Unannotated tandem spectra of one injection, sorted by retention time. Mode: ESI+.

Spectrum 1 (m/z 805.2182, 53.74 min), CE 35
# mz	relative abundance [%]
271.0582	62
313.1208	2
367.0782	1
433.0505	7
475.1640	2
501.1968	2
517.2218	1
519.1014	100
539.3052	3
543.1489	1
557.2773	14
561.2211	1
629.2423	2
719.2416	3
761.3414	1
787.1424	6

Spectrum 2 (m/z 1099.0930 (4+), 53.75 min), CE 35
# mz	relative abundance [%]
563.2637	15
691.3560	7
749.3904	4
818.2726	9
822.3887	18
893.5763	14
966.4056	22
980.4934	28
981.6667	7
1015.4143	15
1053.0691	36
1072.0159	22
1132.7238	68
1133.4611	4
1138.5840	14
1161.8282	8
1167.8214	63
1177.4738	6
1185.5028	59
1191.4098	35
1226.6613	9
1235.1329	28
1237.6626	6
1277.9133	100
1326.8831	28
1364.5480	78
1407.2192	41
1408.3390	4

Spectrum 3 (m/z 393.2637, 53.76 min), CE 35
# mz	relative abundance [%]
189.0245	5
210.1451	6
215.1955	5
231.1255	18
241.2414	13
252.2397	7
256.9688	12
269.1771	5
271.2270	5
279.1637	12
280.3022	7
305.1436	12
306.1704	6
308.3014	4
320.1896	10
327.7983	6
333.1461	5
335.2656	18
347.1561	6
352.1414	4
358.2357	18
363.0193	4
365.3100	30
371.1784	4
375.1727	100
376.0042	4
379.3282	4
390.9722	6

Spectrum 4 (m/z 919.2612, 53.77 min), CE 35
# mz	relative abundance [%]
271.1228	48
287.3283	11
317.1096	14
322.9681	16
325.2409	9
336.9949	8
378.9299	8
418.3168	20
419.8738	8
438.8662	7
501.1609	9
519.1747	23
595.2911	8
611.5077	11
695.2723	10
701.3138	10
704.9662	17
724.9850	12
743.1538	7
757.5743	8
812.8168	8
831.4232	7
859.5348	7
873.8290	8
875.1872	14
883.1957	12
888.7596	100
889.4779	27

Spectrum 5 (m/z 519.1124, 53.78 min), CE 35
# mz	relative abundance [%]
271.0964	100
433.1087	20
475.1137	3
500.9888	4

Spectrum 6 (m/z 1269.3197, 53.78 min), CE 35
# mz	relative abundance [%]
704.2184	74
896.4753	30
997.9161	18
1045.9707	13
1068.1124	12
1083.8120	78
1106.2528	98
1178.9141	100
1224.3051	44
1232.7023	45

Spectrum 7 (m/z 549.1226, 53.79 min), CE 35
# mz	relative abundance [%]
301.0603	100
463.1161	16
505.2090	3
531.2165	2

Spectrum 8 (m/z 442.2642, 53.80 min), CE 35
# mz	relative abundance [%]
221.1576	23
258.1544	27
258.9240	29
260.9604	16
279.0082	18
295.0499	36
302.0792	23
317.1983	25
320.8548	17
330.3235	47
334.8807	28
340.1798	16
341.3125	45
351.1778	31
360.1675	35
360.7913	88
367.9638	52
369.0399	30
382.9866	87
398.2647	24
406.8465	20
412.1215	22
414.8151	31
424.1816	80
425.2621	79
425.9389	17
428.2446	100
432.8350	99

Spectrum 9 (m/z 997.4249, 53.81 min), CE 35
# mz	relative abundance [%]
301.0591	20
308.3510	15
313.0493	8
361.2976	11
379.0189	12
385.2180	18
433.2234	89
481.0560	8
487.1417	7
584.0078	11
595.0120	40
634.4590	15
668.7361	6
673.3774	57
688.3079	7
693.7224	8
726.4575	27
749.4786	8
785.2343	9
817.6685	6
833.4572	19
835.2137	100
843.7537	18
859.4966	12
863.4004	12
893.7415	24
935.4515	11
979.5022	16

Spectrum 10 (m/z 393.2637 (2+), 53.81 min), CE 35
# mz	relative abundance [%]
174.9811	16
187.7109	13
225.2716	19
231.2156	44
242.9362	13
250.9271	35
256.9594	21
267.2473	13
268.9277	23
289.0251	14
300.2239	49
309.1118	38
312.1017	17
318.8385	13
329.3697	24
333.1246	16
347.2533	18
349.4980	26
351.0528	19
352.5749	30
361.2963	32
371.4489	31
375.3300	100
379.1905	55
381.1967	16
384.4583	18
402.2279	71
432.3867	86

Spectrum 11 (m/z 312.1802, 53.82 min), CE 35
# mz	relative abundance [%]
94.9309	9
108.9824	1
109.9706	3
121.9962	3
128.0175	7
136.9987	100
139.8961	21
157.9126	17
174.0088	1
176.0009	41
178.1780	2
220.2438	2
224.0652	4
238.1982	10
250.2437	1
252.1482	29
256.0302	5
264.1320	1
266.1012	6
268.2823	1
276.2306	1
284.2272	50
293.2089	2
294.1785	6

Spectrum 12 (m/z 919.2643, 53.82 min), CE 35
# mz	relative abundance [%]
271.1226	36
319.2133	10
325.3307	10
347.1344	5
421.1981	9
433.2620	16
437.0492	7
439.1718	8
449.3342	5
485.0792	8
525.4259	10
563.2634	5
617.2629	7
624.3643	6
625.1317	8
630.4536	8
647.6815	7
659.3874	18
702.5104	6
721.9853	5
743.5388	10
755.4233	7
757.6346	7
857.3843	6
874.6996	10
875.4554	21
889.0903	100
901.2661	40

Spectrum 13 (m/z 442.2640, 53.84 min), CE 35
# mz	relative abundance [%]
147.8347	19
204.0926	15
230.9220	14
238.2869	15
258.7932	19
281.0147	19
283.2728	16
284.7697	34
292.0034	23
295.1031	43
341.2170	19
344.2343	33
356.3185	20
360.0220	40
368.8556	24
371.2783	36
380.6866	15
383.0477	16
396.1568	16
401.2348	23
406.1446	31
407.0491	20
414.2447	32
424.2447	100
425.2296	23
427.1754	21
428.1684	35
433.6980	15

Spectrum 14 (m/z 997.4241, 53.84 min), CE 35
# mz	relative abundance [%]
301.2641	2
313.2893	8
357.2179	5
367.3299	14
385.2894	3
403.0922	4
433.1713	100
466.3185	3
519.3369	4
549.0050	7
593.3687	3
595.1545	14
672.5581	2
673.5094	24
689.5493	4
697.2342	4
777.1915	4
803.5172	3
821.3750	6
835.3722	67
851.2283	4
855.1768	9
859.7992	4
864.7759	3
960.9828	7
979.0179	26
979.7839	22

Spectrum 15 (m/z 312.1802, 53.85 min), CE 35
# mz	relative abundance [%]
95.0242	10
109.9919	2
113.9275	1
121.9374	3
127.8752	6
137.1276	100
139.9373	18
157.9696	17
176.0299	38
178.1186	2
220.0162	2
224.1762	2
238.1193	11
252.1617	26
256.1626	4
266.1615	5
276.0674	1
284.2075	45
294.3596	4
295.1093	1
302.9753	1

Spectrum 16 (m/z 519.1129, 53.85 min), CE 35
# mz	relative abundance [%]
271.1520	100
433.0906	22
475.1708	3
501.0937	4

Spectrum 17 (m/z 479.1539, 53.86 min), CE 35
# mz	relative abundance [%]
214.0667	6
215.8140	10
231.1754	8
237.0606	5
247.0136	9
273.1890	9
299.1708	6
308.1845	8
316.9470	25
319.1850	10
321.0748	9
323.2436	12
335.1859	14
336.9534	11
347.2394	39
355.6519	20
364.3985	11
410.8976	14
424.4663	10
425.1643	12
433.3266	16
434.4038	12
435.2135	14
447.7832	14
449.0931	36
450.6983	6
461.1490	100
461.9789	23

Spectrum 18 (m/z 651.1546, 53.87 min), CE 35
# mz	relative abundance [%]
271.0927	100
403.2529	2
433.0807	4
475.0641	3
519.1006	59
565.0986	5
607.2169	1
633.1224	2

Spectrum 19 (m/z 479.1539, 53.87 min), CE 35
# mz	relative abundance [%]
174.1132	18
185.1823	38
195.1738	13
203.1003	20
217.0104	28
231.0045	31
239.1825	23
273.2340	13
289.2154	17
303.1189	23
316.2504	36
317.0409	49
330.9962	44
343.3204	19
344.9924	14
346.7355	20
347.4119	35
356.3158	23
387.8021	36
405.7374	41
421.2926	16
423.3310	16
433.3541	24
435.3171	100
443.6857	13
447.2104	14
448.7673	27
460.9598	74

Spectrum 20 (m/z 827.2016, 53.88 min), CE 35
# mz	relative abundance [%]
257.8597	3
261.1447	2
271.1345	15
286.0537	9
301.0837	59
343.0120	3
433.2101	4
463.1797	6
505.1210	4
519.1470	14
531.1188	1
549.1060	100
561.2571	3
579.1393	8
651.1019	1
681.2361	3
740.9363	4
783.1360	1
809.1442	3

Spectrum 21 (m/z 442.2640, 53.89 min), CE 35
# mz	relative abundance [%]
129.9243	11
224.8679	18
253.0980	9
264.9648	31
281.2657	16
297.1457	17
311.1361	9
314.3315	10
317.0496	18
341.0731	17
342.2258	20
360.4365	9
361.0612	23
361.8171	11
369.1260	28
369.7409	15
382.9366	19
385.3651	11
397.1860	17
399.0102	27
401.1512	9
409.7288	40
419.4951	10
420.2428	13
425.1335	100
426.3797	24
428.4253	12
429.4186	8

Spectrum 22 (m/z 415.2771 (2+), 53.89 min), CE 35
# mz	relative abundance [%]
133.0405	12
176.9059	10
221.0560	14
235.0737	8
253.2844	5
254.9829	5
265.1258	9
271.1156	9
278.9423	10
283.0607	5
309.3045	13
322.9178	47
327.1808	11
341.2726	13
353.1650	8
355.3267	5
366.9893	31
369.6884	6
388.0526	5
392.1064	6
396.0866	8
397.3368	25
402.2171	27
446.2907	71
490.2495	100
534.1334	36
574.1176	5
578.4379	7

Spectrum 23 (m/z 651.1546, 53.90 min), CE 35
# mz	relative abundance [%]
271.0955	100
313.2208	1
403.2759	2
433.0310	5
475.0641	3
501.1853	1
519.1378	61
565.1043	6

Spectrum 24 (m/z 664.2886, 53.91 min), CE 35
# mz	relative abundance [%]
207.1771	5
273.2209	3
274.1852	2
289.1384	2
313.1304	1
315.0887	5
353.2072	11
360.0070	2
371.3130	8
373.0710	3
386.2224	2
389.1920	3
397.0797	1
414.0640	1
419.1847	2
435.3960	1
442.0165	3
482.1727	4
499.2297	14
500.1904	3
517.2142	65
535.2665	100
546.2698	2
571.4051	12
589.2763	27
628.2460	15
646.1762	52
647.2459	2

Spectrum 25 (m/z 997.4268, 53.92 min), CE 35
# mz	relative abundance [%]
313.8045	58
342.7606	12
367.0669	15
368.4486	17
386.4723	24
393.9817	25
415.3643	11
433.1703	52
433.9631	56
461.1012	14
464.0714	17
497.8934	15
568.1290	24
574.3765	17
589.3500	14
596.3014	12
755.3595	29
786.4963	35
827.3489	14
835.2612	25
836.3911	77
865.8911	51
885.4329	100
948.2026	39
954.0310	17
962.3445	19
966.5325	23
980.5969	52

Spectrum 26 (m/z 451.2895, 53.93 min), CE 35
# mz	relative abundance [%]
227.0030	8
253.1495	21
271.0898	48
289.2543	22
300.3116	8
305.1797	12
317.0034	55
321.8380	14
330.8558	18
334.8545	12
341.2679	12
345.9999	10
351.1211	17
359.2827	41
364.0753	31
367.1069	20
377.3409	14
388.9998	29
391.3259	18
392.8634	8
405.3775	30
407.2992	92
408.2119	13
415.4544	51
421.9655	18
433.2825	100
434.3445	49
441.8983	40

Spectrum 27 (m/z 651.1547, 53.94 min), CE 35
# mz	relative abundance [%]
271.0259	100
272.1728	77
314.1441	1
403.1492	1
404.2295	2
433.1071	3
434.1659	6
475.3118	3
476.1547	4
502.1713	2
519.1004	33
520.2273	83
565.2209	2
566.1136	8
608.1937	2
633.3344	1
634.1849	2

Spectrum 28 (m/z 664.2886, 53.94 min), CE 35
# mz	relative abundance [%]
207.0969	6
227.1061	1
250.1726	1
273.1653	2
274.1382	2
289.2110	3
315.1866	5
353.1190	11
371.1348	10
373.2195	2
386.2180	2
389.2131	2
393.1765	1
397.1482	2
414.3351	2
419.1622	3
442.1778	4
482.1749	4
499.2288	8
500.1612	2
517.2020	61
535.2213	100
546.3126	2
564.3722	3
571.3506	10
589.2847	29
628.3550	10
646.1325	51

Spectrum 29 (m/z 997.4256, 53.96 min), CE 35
# mz	relative abundance [%]
335.1273	6
337.2168	15
368.3498	4
416.0225	14
419.3182	5
433.1176	46
434.1219	28
474.1558	5
518.8695	3
553.3164	7
595.7984	6
674.2891	31
691.3718	8
694.2348	4
816.5709	8
818.5309	33
835.6879	28
836.5065	100
859.1896	3
866.2203	8
868.7483	7
910.0837	6
939.1902	11
954.4703	11
979.7684	53
980.4298	19
983.3221	24

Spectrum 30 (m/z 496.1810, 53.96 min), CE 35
# mz	relative abundance [%]
159.1338	7
230.9740	28
243.2413	6
271.0989	11
331.2178	12
332.1619	11
334.1441	15
347.4138	8
351.9404	8
378.0693	9
397.9656	10
403.1897	29
406.4966	7
410.4424	6
417.4181	10
418.3770	6
420.9153	12
428.5199	6
434.5232	6
444.2952	6
450.1868	26
451.3571	21
452.2857	13
464.2420	7
467.2728	8
478.3351	100
479.0357	33
487.7904	15

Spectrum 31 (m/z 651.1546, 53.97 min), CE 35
# mz	relative abundance [%]
271.0851	100
272.1046	85
313.2967	1
403.2659	2
404.1949	3
433.0357	4
434.0886	6
475.1729	2
476.1010	4
502.2498	2
519.0778	34
520.0986	81
565.1221	3
566.2053	9
608.2296	1
633.3150	1
634.0676	3

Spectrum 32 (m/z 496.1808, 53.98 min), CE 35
# mz	relative abundance [%]
231.0730	9
258.9947	10
293.2774	12
315.1935	17
331.2846	18
332.1392	11
334.1915	22
341.3672	13
349.1442	10
367.3739	21
392.2126	11
403.1938	32
406.1922	15
411.4104	10
417.4738	11
428.9469	16
436.4149	23
446.4395	8
450.1922	12
459.5102	14
460.3373	12
464.4117	46
468.3323	10
478.1194	100
479.0981	38
479.7635	10
482.1184	14
486.8947	12

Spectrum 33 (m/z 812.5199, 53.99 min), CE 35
# mz	relative abundance [%]
265.0776	26
279.0534	19
309.2362	30
323.0057	27
341.1988	24
366.8659	82
371.3095	32
410.8868	100
411.5004	15
425.2138	58
428.9998	52
455.0647	95
468.9910	42
472.2640	18
473.2849	42
499.3436	20
516.0809	18
517.3343	22
519.2443	16
529.1536	54
556.8917	41
660.1344	15
713.5140	15
726.3928	14
750.3784	32
768.5198	62
794.0436	99
794.7552	28

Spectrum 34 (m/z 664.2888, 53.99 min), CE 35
# mz	relative abundance [%]
207.0295	5
207.9795	3
271.1343	13
274.1935	3
285.1672	5
315.1715	5
316.2620	3
353.0301	9
354.0655	9
371.0786	7
372.2292	11
415.3994	3
443.1830	7
483.1818	4
499.2558	3
500.3191	8
517.4318	39
518.2336	56
533.1602	4
535.1588	38
536.2437	100
565.4304	3
572.4656	12
589.1879	6
590.3452	27
629.3265	20
646.3798	18
647.2215	68

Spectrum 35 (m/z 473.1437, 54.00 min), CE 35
# mz	relative abundance [%]
207.2532	31
257.0565	11
261.1848	12
270.9275	12
272.1661	15
277.3094	10
281.3508	14
324.8997	15
332.0974	15
337.3436	14
340.8084	11
342.9945	13
380.2176	18
381.1671	11
383.2270	14
385.1846	20
387.1055	19
399.3477	19
419.4518	22
420.6515	11
422.1822	21
429.1284	15
431.5074	30
437.3283	26
441.5246	13
454.6523	76
455.3288	100
463.6710	27

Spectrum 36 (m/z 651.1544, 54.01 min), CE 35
# mz	relative abundance [%]
271.0572	100
272.0952	72
273.0359	55
313.0516	1
404.2906	2
405.2588	4
432.9111	2
434.1630	3
435.1871	4
475.0787	1
476.1155	1
477.1956	6
484.2860	1
503.2830	2
519.1213	19
520.1141	35
521.2005	90
564.7335	1
565.9668	4
567.0627	7
609.1658	5
616.8954	1
634.4434	2
635.1888	6

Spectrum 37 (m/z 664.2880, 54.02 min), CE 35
# mz	relative abundance [%]
207.0789	8
208.2045	3
271.1364	8
274.1882	3
301.0895	3
353.1090	12
354.0771	7
371.1811	6
372.2625	11
483.2244	4
500.2553	9
516.4407	3
517.1357	24
518.1719	64
530.9926	3
533.2297	4
535.1317	43
536.1860	100
571.2670	5
572.3205	9
589.2711	14
590.4257	31
628.2368	3
629.2932	16
630.3465	3
632.3428	4
646.3975	17
647.2415	61

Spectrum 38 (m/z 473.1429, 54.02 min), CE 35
# mz	relative abundance [%]
147.0542	7
168.9185	8
181.0713	5
248.0135	6
254.1158	10
269.2183	12
275.3244	16
293.3361	9
311.2249	8
327.0839	7
332.2438	6
335.3723	5
341.0785	17
353.3448	17
369.1209	21
385.1328	17
387.3932	29
390.1743	8
409.3174	11
414.8310	20
438.3036	14
442.6744	6
445.3881	14
450.6901	16
454.3235	94
455.1985	100
458.3902	23
462.5100	8

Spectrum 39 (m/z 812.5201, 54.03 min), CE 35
# mz	relative abundance [%]
265.0625	32
309.0362	52
322.8563	27
327.1942	18
335.2746	14
353.0911	45
367.0460	100
371.2573	18
381.2734	24
384.3386	21
385.3113	20
397.1472	21
411.2618	87
415.4091	15
424.7408	36
429.2919	21
455.1662	83
469.1140	91
473.2154	33
499.0529	34
513.1221	33
528.9313	20
618.2231	13
644.1134	21
661.3198	26
768.3749	48
790.4185	15
794.3218	28

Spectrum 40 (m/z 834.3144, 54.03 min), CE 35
# mz	relative abundance [%]
271.1803	7
273.1185	4
290.9830	4
301.2571	12
309.0737	29
327.1161	31
355.2486	5
433.1921	5
433.9966	7
434.9847	10
445.2400	13
446.2595	16
453.1042	81
454.4795	11
471.0839	100
488.9399	87
581.0305	6
598.6422	13
599.3810	8
616.8441	23
635.1111	59
652.8093	10
663.8465	6
734.1396	6
790.4598	7
798.7373	7
802.3585	5
816.3589	22

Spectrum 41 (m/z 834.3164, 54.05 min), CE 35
# mz	relative abundance [%]
271.1808	5
301.0733	15
302.1239	24
308.6924	10
309.3072	34
327.2810	12
379.2120	4
428.0762	5
434.6570	6
435.3395	13
445.4254	10
446.2889	5
453.0822	95
454.1987	6
471.1622	100
489.0840	61
532.3192	5
550.1637	4
563.2261	4
599.1254	23
617.0199	21
634.9781	31
652.8477	5
767.2440	5
773.2079	6
776.2260	6
790.4824	5
816.2193	20

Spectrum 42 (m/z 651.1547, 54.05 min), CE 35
# mz	relative abundance [%]
271.0696	100
272.0896	81
273.0383	52
357.2363	1
403.2822	3
404.2997	2
405.2805	2
433.1825	2
434.0121	2
435.1552	6
476.2331	6
477.1013	7
490.5179	2
491.3605	1
519.0622	19
520.2505	51
521.1904	77
549.1317	1
562.2097	1
566.7698	10
609.0915	5
617.0060	3
634.4389	3
635.2462	4

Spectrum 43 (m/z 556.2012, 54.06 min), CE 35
# mz	relative abundance [%]
227.1640	14
244.2619	11
244.9557	100
268.9668	8
281.0093	8
335.2137	8
343.3171	7
391.4465	10
394.3604	8
401.2196	13
405.8548	19
422.9088	8
424.4032	9
431.9342	17
438.1110	9
456.2639	9
470.1878	10
475.2719	47
484.3322	7
506.4246	14
508.2206	20
512.0486	12
524.1885	18
530.8856	13
537.3260	51
538.2821	90
539.3462	15
547.0801	8

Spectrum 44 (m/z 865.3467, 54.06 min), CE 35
# mz	relative abundance [%]
271.0665	100
283.2175	3
301.2023	2
313.3337	4
349.0477	3
367.1743	2
397.4710	3
415.3058	5
427.3020	2
429.2088	3
433.1353	57
459.5281	1
463.1957	1
485.1534	2
518.9926	3
548.9180	1
571.4017	2
599.6954	2
617.4256	2
667.0825	1
685.1740	4
703.3840	26
786.8762	1
790.1355	3
821.0595	4
829.1153	2
835.2010	2
847.2574	12

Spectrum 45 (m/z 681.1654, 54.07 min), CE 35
# mz	relative abundance [%]
258.1987	2
259.1609	1
286.0708	9
287.0417	5
301.0688	100
302.0547	68
343.1571	1
344.1342	1
433.9714	3
462.9789	3
464.0284	4
506.1323	3
549.0629	35
550.1685	54
594.8214	3
595.8759	10
624.1622	2
628.7573	2
638.1910	3
663.2858	2
664.2083	3

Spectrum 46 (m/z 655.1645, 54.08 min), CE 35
# mz	relative abundance [%]
207.1016	90
271.0658	3
272.1924	3
273.2037	5
287.1164	100
289.1778	2
302.9287	2
329.0566	17
333.1966	4
350.9736	6
353.2971	4
369.0735	86
395.2914	4
407.0811	3
431.1246	2
434.8415	2
449.1417	10
491.0902	6
517.2132	2
519.7849	2
521.2963	2
522.0988	5
523.1583	3
535.0839	2
549.3813	2
573.4080	2
619.2619	2
636.9887	23

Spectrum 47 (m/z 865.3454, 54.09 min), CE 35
# mz	relative abundance [%]
271.1688	100
282.9963	3
301.1228	1
309.2151	1
313.1314	3
349.1122	3
379.1638	2
397.1199	2
415.2093	6
433.0168	50
519.2561	8
555.1323	1
617.1453	1
667.2355	3
685.2725	4
703.3068	18
733.2587	2
807.1989	1
847.2321	11

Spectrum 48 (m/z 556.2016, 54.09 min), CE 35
# mz	relative abundance [%]
184.0174	12
227.1248	30
239.2462	30
244.9325	100
269.2798	12
270.9922	16
289.2711	10
294.8826	16
308.1407	13
335.0258	23
369.0568	12
375.4233	18
385.4495	19
405.7941	16
421.4789	25
427.9648	13
465.4288	16
467.9137	27
471.3680	16
475.4166	84
483.3943	13
497.3732	30
511.5480	11
520.5838	29
524.3563	15
537.4523	29
538.3301	59
541.3667	10

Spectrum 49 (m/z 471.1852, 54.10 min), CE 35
# mz	relative abundance [%]
137.0861	6
253.1667	7
254.2518	9
309.2151	20
324.7961	16
327.0209	16
331.1494	17
333.0720	15
334.3869	7
339.2718	15
346.0795	10
351.3701	6
358.2223	9
381.0458	13
399.2502	14
409.2668	6
411.2180	13
417.2313	19
425.4084	23
427.2835	47
437.9018	7
440.5041	9
442.0133	7
443.4247	15
453.1356	100
454.3225	51
461.7708	12
462.4509	7

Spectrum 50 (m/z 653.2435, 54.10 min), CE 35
# mz	relative abundance [%]
271.0362	97
272.0603	69
273.1266	66
283.0835	1
309.3831	1
380.6915	1
397.1031	1
404.3312	1
405.1771	3
433.0812	4
434.1017	3
435.1645	7
475.2552	1
476.5186	3
477.2218	3
491.2027	2
501.9948	1
503.0343	2
519.2048	17
520.3066	28
521.1005	100
533.2966	1
567.2076	12
609.0385	6
617.1697	2
629.7540	1
634.6660	3
635.3624	5

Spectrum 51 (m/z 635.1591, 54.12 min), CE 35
# mz	relative abundance [%]
255.1215	100
271.1049	1
286.1244	1
297.2071	2
301.1611	26
387.1970	4
417.0175	4
459.0848	2
485.1552	2
503.1575	99
549.1161	8
591.2271	1
616.2869	3
617.1855	3

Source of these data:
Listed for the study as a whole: Petroselinum crispum, blank sample
Instrument: LTQ-FT (Thermo Fisher Scientific)
This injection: treatment: greenhouse grown; cultivar: Paramount; organism: Petroselinum crispum; tissue: shoot
Title: LC-MS analysis of parsley
Repository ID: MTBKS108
